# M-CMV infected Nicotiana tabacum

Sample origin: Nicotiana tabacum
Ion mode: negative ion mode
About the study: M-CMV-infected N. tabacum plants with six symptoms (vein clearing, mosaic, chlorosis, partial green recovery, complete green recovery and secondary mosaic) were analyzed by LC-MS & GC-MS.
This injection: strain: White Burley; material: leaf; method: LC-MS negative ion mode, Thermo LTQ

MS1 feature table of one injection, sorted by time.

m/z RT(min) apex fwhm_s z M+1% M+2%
453.9 2.07 1.4e3 2 1 31 -
224.1 2.07 1.2e3 4 - - -
156.1 2.07 9.3e2 6 - - -
216.3 2.07 5.9e2 2 - - -
488.4 2.07 4.8e2 3 - - -
86.3 2.08 1.2e3 4 - - -
499.3 2.08 5.3e2 7 - - -
411.1 2.08 1.1e3 2 - - -
294.2 2.08 6.6e2 3 - - -
412.2 2.08 6.2e2 2 - - -
281.1 2.09 7.9e2 9 - - -
314.2 2.09 5.6e2 9 - - -
387.1 2.09 5.1e2 7 - - -
366.0 2.09 4.8e2 3 - - -
544.0 2.10 2.5e3 2 1 26 13
506.3 2.10 6.1e2 2 - - -
182.1 2.11 2.9e3 3 - - -
289.2 2.11 2.8e3 2 1 14 -
337.1 2.11 2.1e3 2 - - -
338.2 2.11 8.4e2 3 - - -
359.2 2.11 6.6e2 2 - - -
319.4 2.11 5.5e2 4 - - -
254.4 2.12 2.3e3 3 - - -
592.2 2.12 2.0e3 2 1 44 15
236.2 2.13 1.3e3 2 - - -
258.9 2.13 8.6e2 4 - - -
509.1 2.14 1.7e3 2 1 26 19
288.1 2.14 7.3e2 7 - - -
471.2 2.14 6.0e2 2 - - -
429.1 2.14 5.6e2 3 - - -
529.3 2.15 4.0e3 2 1 29 -
188.1 2.15 3.9e3 2 1 22 -
272.1 2.15 1.1e3 3 - - -
313.2 2.15 8.9e2 3 - - -
376.0 2.15 7.1e2 3 - - -
897.4 2.15 4.9e2 4 - - -
331.2 2.16 2.6e3 2 1 23 -
231.1 2.16 2.5e3 2 - - -
307.9 2.16 2.0e3 3 1 30 -
248.1 2.16 2.0e3 4 - - -
